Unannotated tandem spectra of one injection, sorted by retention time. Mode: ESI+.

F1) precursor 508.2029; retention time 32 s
103.0538 3
120.0809 100
121.0840 8
131.0489 4
149.0600 6
156.0769 8
166.0862 99
167.0894 11
269.1622 2

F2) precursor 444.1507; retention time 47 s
70.0654 3
116.0709 23
120.0809 3
165.0153 5
167.0338 100
168.0365 13
244.1311 2

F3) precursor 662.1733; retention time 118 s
130.0497 3
145.0606 100
146.0633 6
194.0276 3
195.0109 11
199.0705 7
207.0115 3
211.0715 15
236.0376 6
264.0323 20
265.0346 3
274.1033 8
322.0379 3
339.0648 3
365.0793 2
393.0754 8
405.0751 2
468.1085 5
531.1283 4
585.1382 12
586.1408 3
660.1697 19

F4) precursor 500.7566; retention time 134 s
70.0660 8
123.0415 5
129.1012 6
130.0488 9
145.0299 5
147.0723 7
150.0544 5
163.0383 12
177.0564 10
187.1069 100
192.0372 8
197.0986 6
222.1136 23
223.1190 6
225.1728 5
227.0645 5
241.0846 4
241.1302 41
242.1339 6
258.1555 14
267.0988 5
283.1378 5
284.1222 5
302.1327 6
329.0828 6
343.2432 8
354.2102 16
356.1096 5
370.2546 5
371.2418 4
414.2752 7
425.2509 8
442.2795 19
443.2802 6
459.3078 12
499.1422 19

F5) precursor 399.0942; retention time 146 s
71.0490 5
84.9600 7
85.0277 9
97.0302 8
98.9757 6
116.9854 6
121.0272 23
127.0382 11
129.1036 8
133.0481 7
145.0480 10
158.9938 6
161.0126 5
167.0326 8
191.0268 7
219.0192 7
221.0786 6
237.0297 6
238.1060 9
243.0177 5
245.0361 10
254.0426 25
255.0239 5
271.0601 17
272.0682 6
317.0371 5
319.0492 5
327.0162 18
335.0442 10
345.0268 68
346.0307 10
349.0223 6
363.0384 100
364.0416 19
381.0495 9
387.0426 12

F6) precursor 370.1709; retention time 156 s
84.0801 2
85.0290 3
85.0649 4
113.0214 2
117.0334 3
120.0792 10
129.1018 3
135.0442 9
136.0778 3
141.0183 11
145.0268 8
147.0444 2
159.0262 2
159.1007 31
163.0381 100
164.0418 6
164.0705 2
166.0879 5
175.0380 4
177.1132 6
207.0647 6

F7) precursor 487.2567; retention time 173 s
101.0706 3
110.0696 5
111.0448 2
119.0486 3
124.0385 2
128.1069 4
129.1005 3
136.0748 10
143.0798 2
147.0428 100
148.0467 7
156.0746 18
165.0528 3
169.0490 2
173.1274 36
174.1307 3
175.0378 3
200.1017 8
201.1217 10
207.0645 5
213.0897 2
235.1045 2
243.1443 3
269.1602 4
271.1382 3
292.1282 3
293.1007 30
294.1042 3
340.1947 2
363.1670 3
434.2026 2

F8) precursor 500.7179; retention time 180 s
84.0444 7
112.0382 5
123.0430 52
124.0463 4
129.1011 3
129.1380 4
130.0488 20
137.0575 3
163.0379 3
165.0531 11
169.0975 3
179.0150 39
180.0172 4
195.0097 7
203.0146 4
221.0255 5
221.1276 3
222.1113 100
223.1140 15
254.0836 3
266.1603 3
278.0824 5
293.1848 52
294.1476 5
294.1878 10
325.1562 3
349.1562 8
367.2692 3
376.1709 7
376.6726 5
393.2465 3
436.1982 4
436.6974 3
463.2020 14
463.7034 10
464.2023 3

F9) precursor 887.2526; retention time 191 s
271.0580 100
272.0614 17
273.0633 2
433.1102 12
434.1137 3
725.2021 17
726.2050 7
887.2524 6

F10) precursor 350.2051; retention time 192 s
84.0814 2
112.1109 5
120.0802 3
123.0426 100
124.0466 8
129.1371 6
137.0583 6
145.0488 3
165.0527 12
166.0851 3
186.1217 2
202.1056 5
222.1107 80
223.1136 10
293.1830 32
294.1870 6

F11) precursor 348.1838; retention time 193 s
112.1109 6
123.0427 100
124.0461 8
129.1371 5
137.0578 5
165.0530 10
222.1105 72
223.1139 10
293.1839 25
294.1872 4

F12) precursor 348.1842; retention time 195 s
112.1101 6
120.0794 2
123.0429 100
124.0469 7
129.1376 6
137.0575 5
165.0531 13
222.1109 73
223.1147 8
293.1837 24

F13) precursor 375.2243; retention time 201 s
72.0798 4
84.0794 22
86.0951 15
98.0221 5
99.0889 5
110.0218 6
119.0452 4
127.0834 22
129.0993 100
130.1030 9
132.0986 6
136.0729 56
137.0746 6
141.0989 21
146.0565 19
147.0405 5
147.0588 3
152.0677 12
152.1391 3
169.0934 11
186.1192 22
195.1446 3
197.0874 6
197.1600 6
224.1717 8
242.1817 3
245.1229 4
245.1818 3
247.1355 3
270.1766 8
273.1174 18
275.1336 4
292.1584 11
315.1283 3
343.1207 5
373.2731 8

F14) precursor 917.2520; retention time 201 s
271.0545 100
272.0581 16
273.0606 2
289.0645 2
301.0647 11
433.1041 16
434.1074 4
755.2023 18
756.2057 7
917.2510 9

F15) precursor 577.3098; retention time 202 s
70.0644 9
84.0794 13
86.0950 15
120.0782 17
129.0993 100
130.0470 26
147.0729 35
183.1452 13
185.1608 41
187.1036 23
207.1086 15
213.1549 13
215.0979 13
244.1232 9
276.1649 21
284.1186 12
302.1289 13
313.1445 10
320.1891 9
325.6727 10
326.1651 25
334.1858 12
341.1390 16
358.1649 24
363.1957 10
376.7296 11
404.2205 10
440.2058 10
448.2391 10
456.2734 14
485.2263 12
491.2518 20
502.2883 16
553.2886 10
570.3130 83
571.3159 27

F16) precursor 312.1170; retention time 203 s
117.0310 22
118.0336 2
134.0334 3
145.0248 100
146.0280 8
149.0564 21
177.0509 95
178.0540 8

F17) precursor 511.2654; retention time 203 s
84.0427 11
84.0792 34
86.0950 33
120.0783 44
129.0990 100
130.0475 37
147.0728 43
181.1294 13
183.1088 12
183.1444 18
187.1050 9
195.1094 9
200.1347 14
201.1197 27
205.0926 11
207.1086 22
222.1186 9
226.1143 24
229.1129 12
230.0729 15
240.1299 9
244.1254 16
257.1569 9
276.1660 20
298.1343 10
313.1433 22
326.1648 40
340.1552 11
341.1403 29
358.1655 64
359.1683 10
404.2207 14
438.1915 16
455.2153 22
491.2518 19
502.2874 13

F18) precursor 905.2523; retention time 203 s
111.0416 3
121.0258 38
122.0290 3
147.0407 94
148.0439 9
169.0457 3
213.0871 4
231.0966 3
257.0755 3
271.0544 51
272.0576 8
275.0858 25
276.0890 4
289.0649 100
290.0684 16
291.0714 2
293.0962 71
294.0992 12
313.0645 7
331.0745 3
381.0899 4
415.0930 3
433.1042 10
434.1082 3
455.1463 3
725.1930 7
726.1965 3
887.2440 3

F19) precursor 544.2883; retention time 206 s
70.0642 8
84.0793 15
86.0947 13
120.0786 28
129.0992 100
130.0471 28
130.1011 7
147.0735 33
183.1073 7
183.1448 16
200.1341 10
201.1187 26
207.1095 17
229.1156 13
230.0714 10
254.1092 7
257.1555 7
272.1183 7
276.1649 15
298.1330 7
316.1439 12
326.1633 26
341.1379 12
356.1884 7
358.1663 9
369.1332 7
381.0510 12
386.1605 22
412.2113 8
440.2041 17
457.2312 35
458.2323 8
491.2523 14
502.2878 11
503.2891 7
525.2921 8

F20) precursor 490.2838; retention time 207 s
72.0805 12
84.0431 11
84.0792 32
86.0950 31
110.0692 10
120.0780 100
121.0252 11
127.0466 9
129.0999 65
136.0721 19
159.0856 15
166.0831 46
169.1306 10
170.0889 22
171.1466 15
177.0514 52
178.0522 15
183.1433 10
197.1208 10
199.0674 14
201.1179 9
203.0240 9
216.0943 14
218.0927 27
226.0780 12
240.1295 14
244.0861 10
254.0413 12
271.0528 16
287.0382 10
297.0676 11
345.0204 39
363.0281 36
364.0354 13
397.0738 10
448.1690 11

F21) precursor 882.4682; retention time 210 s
129.0984 2
147.0411 4
185.1595 1
271.0546 57
272.0582 5
293.0970 5
301.0658 2
433.1054 7
725.1944 8
726.1964 2
866.4754 1
872.4631 4
872.9698 4
873.4739 2
880.4564 2
882.4669 100

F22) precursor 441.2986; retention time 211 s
72.0800 4
86.0950 30
116.0679 41
117.0710 3
185.1609 100
186.1640 13
213.1555 63
214.1585 7
229.1499 28
230.1526 5
326.2379 3

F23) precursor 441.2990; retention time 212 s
72.0799 4
86.0951 32
116.0682 44
117.0709 4
185.1610 100
186.1641 12
213.1553 54
214.1569 7
229.1501 27
230.1522 3
326.2363 2

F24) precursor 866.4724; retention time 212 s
866.4719 100

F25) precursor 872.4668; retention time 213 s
129.0994 39
130.0477 4
130.1027 4
147.0408 6
147.0735 13
185.1619 19
213.1531 7
228.1294 8
228.1676 4
246.1385 11
271.0558 12
276.1639 6
293.0948 9
301.0659 8
326.1653 6
341.1383 4
356.1846 5
357.1700 4
358.1652 6
374.1943 5
456.2722 10
457.2734 5
502.2845 8
570.3152 13
736.3792 8
749.8984 7
750.4005 8
766.3931 11
799.4356 8
799.9362 7
863.9472 6
864.4479 5
868.4796 100
869.4854 77
870.4866 19
872.4656 96

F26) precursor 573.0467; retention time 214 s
72.0795 12
86.0952 27
102.0520 7
106.0482 10
110.0689 29
120.0786 37
129.0992 31
130.0459 8
136.0735 38
147.0737 13
169.1291 8
171.1458 7
183.1083 8
201.1195 27
227.1091 7
310.1076 8
346.7069 35
347.2089 14
350.1290 7
360.7057 18
361.2078 11
369.6750 8
389.2175 8
410.7399 8
446.7269 100
447.2287 54
447.7319 13
456.2119 7
470.2625 27
471.2656 8
489.2710 18
489.7723 11
503.2690 24
503.7691 11
555.3499 11
559.8016 8

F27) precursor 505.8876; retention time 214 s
70.0629 9
84.0426 11
84.0786 20
86.0946 17
102.0541 23
104.0530 29
110.0685 63
115.0833 7
120.0779 31
129.0998 100
130.1027 14
136.0738 30
146.0605 18
155.0882 10
156.0744 9
157.1059 7
171.1083 7
174.0545 7
183.1413 8
191.1392 15
201.1191 8
202.1059 8
221.0786 8
231.0932 9
231.1157 16
233.1214 9
240.1295 11
241.0746 7
258.0920 10
271.0529 8
275.1196 16
276.1616 13
295.1586 9
394.1678 8
397.1668 7
399.2227 7

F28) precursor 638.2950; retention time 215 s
123.0407 4
165.0504 4
221.1243 3
222.1082 100
223.1108 14
236.1233 9
293.1805 92
294.1831 18
310.2046 3
456.2406 96
457.2373 39
458.2310 8
474.2512 95
475.2539 29
476.2591 4
638.2946 47

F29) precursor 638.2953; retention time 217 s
123.0410 5
129.0984 2
165.0509 4
177.0521 3
221.1253 4
222.1082 100
223.1114 13
236.1234 9
293.1803 79
294.1838 13
310.2048 3
323.1059 2
396.2234 6
396.7237 4
456.2405 80
457.2365 31
458.2361 7
474.2511 82
475.2549 23
476.2573 3
638.2946 30

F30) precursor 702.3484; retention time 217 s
86.0951 9
120.0771 9
129.0996 54
130.0478 20
147.0735 42
183.1087 9
183.1453 49
185.0521 13
201.1200 9
202.0775 12
211.1405 12
213.0460 12
229.1137 11
230.0721 75
246.1392 14
276.1646 15
298.1336 10
299.1292 8
310.0984 10
316.1452 13
326.1660 100
327.1248 33
327.1687 17
344.1530 12
363.1962 9
412.2140 10
439.2456 13
445.1985 8
491.2505 15
502.2897 18
503.2884 14
555.2285 17
587.8146 54
588.3181 26
590.3130 12
649.3549 10

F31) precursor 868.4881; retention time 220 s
866.4731 6
868.4888 100

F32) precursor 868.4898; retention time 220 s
866.4742 1
868.4894 100

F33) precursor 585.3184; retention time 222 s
74.0590 11
84.0788 15
86.0951 39
120.0781 57
129.0637 16
129.0995 100
132.0999 11
136.0730 28
145.0938 12
155.0781 12
166.0823 11
171.0732 31
173.1244 10
185.1599 35
187.1048 10
189.0824 42
201.1188 44
207.1089 31
212.0976 10
213.1552 22
216.1301 11
217.0779 62
229.1138 19
235.1044 25
245.1815 11
253.1123 33
292.1591 17
299.1277 13
316.1558 17
330.1630 36
427.2186 17
490.7542 15
491.2573 14
547.2930 14
547.7938 10
572.2692 14

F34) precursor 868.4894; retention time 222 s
86.0951 2
175.1147 3
185.1611 12
186.1633 2
199.1040 4
211.1409 1
213.1555 22
214.1589 5
227.0981 13
228.0993 2
326.1649 6
326.2381 3
327.1707 2
327.2388 1
340.1804 3
368.2229 1
385.2491 3
439.2481 1
556.3090 5
557.3121 2
671.3359 2
701.8198 10
702.3214 18
702.8212 12
703.3251 4
758.3603 3
758.8619 6
759.3653 5
759.8693 1
799.3888 2
800.3920 2
864.9357 5
865.4354 7
865.9418 2
866.4726 63
868.4869 100

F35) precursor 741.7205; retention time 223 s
70.0649 6
86.0948 10
120.0793 4
129.0994 12
136.0713 6
147.0399 9
157.0923 4
169.1302 7
183.1437 6
185.0904 5
186.1204 5
197.1242 8
203.0617 4
229.1134 4
254.1538 6
271.0571 8
274.0991 8
298.1702 4
300.1157 11
371.1481 8
375.1425 4
425.2336 9
454.1874 6
455.2533 4
472.1923 8
472.2787 100
473.2809 24
474.2808 5
585.2728 5
704.0234 8
704.3542 10
704.7016 5
705.0208 4
738.4200 6
739.4312 4
741.7188 24

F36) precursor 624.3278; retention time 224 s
120.0784 2
166.0827 3
253.1131 3
393.9630 2
455.9796 2
475.9851 2
477.9792 4
539.9953 11
558.0063 4
622.0170 100

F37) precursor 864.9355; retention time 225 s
86.0944 31
110.0695 71
120.0742 21
129.1013 42
136.0728 58
159.0859 58
175.1146 35
183.1453 33
185.1616 88
199.1024 36
213.1545 97
214.1595 24
227.0980 83
240.0936 21
271.0535 21
293.0952 22
326.1643 57
349.1522 33
377.1477 62
385.2415 22
556.3148 28
563.2099 92
564.2145 34
701.8167 100
702.3145 62
702.8232 41
758.3596 38
758.8563 29
759.3737 22
792.3982 22
792.7350 45
793.0664 21
793.4044 23
862.4434 49
863.3154 34
864.9360 34

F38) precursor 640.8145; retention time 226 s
70.0649 11
84.0793 14
86.0948 41
120.0786 17
129.0995 100
130.0470 21
147.0729 44
157.1298 50
174.0543 9
183.1454 11
185.1243 76
185.1611 14
200.1345 12
201.1197 20
207.1091 11
228.1281 8
228.1647 9
229.1142 15
276.1645 24
298.1346 14
298.2062 37
316.1419 9
326.1645 24
341.1397 9
356.2202 9
358.1650 16
363.1939 11
397.2716 10
404.2203 10
426.2434 9
445.1982 9
491.2501 17
502.2899 19
540.2985 9
570.3133 11
590.3157 13

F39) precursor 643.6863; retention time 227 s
70.0648 10
84.0784 13
86.0944 47
120.0773 18
129.0992 100
130.0464 20
130.1012 10
147.0729 32
157.1296 50
183.1088 10
183.1441 14
185.1239 65
185.1615 10
200.1360 11
201.1179 25
207.1081 10
228.1646 10
229.1135 17
246.1397 9
276.1651 19
298.1335 13
298.2057 33
316.1456 12
326.1645 23
341.1384 9
356.2196 10
358.1640 14
363.1960 9
440.2026 8
491.2504 18
502.2892 15
503.2910 8
570.3095 9
590.3173 12
640.3834 13
641.3460 10

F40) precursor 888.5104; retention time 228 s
85.0263 4
109.0987 6
116.1044 9
126.1247 8
129.0510 9
147.0609 8
166.1552 4
239.1740 3
253.1888 6
271.0540 17
271.1989 2
272.0593 2
380.3234 19
381.3266 5
398.3332 28
399.3366 8
416.3434 16
417.3463 5
433.1035 3
544.3860 3
706.4391 4
724.4456 8
725.1907 3
725.4493 4
852.4935 6
853.4893 4
870.5012 60
871.5029 35
872.5076 10
873.5105 2
884.4790 5
885.4846 10
886.4948 100
888.5087 71

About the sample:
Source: Solanum tuberosum
Acquired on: maXis
Preparation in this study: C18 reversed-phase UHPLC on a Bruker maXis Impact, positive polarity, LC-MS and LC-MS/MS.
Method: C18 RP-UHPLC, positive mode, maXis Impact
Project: Food potato 2018
Tags: Food, potato
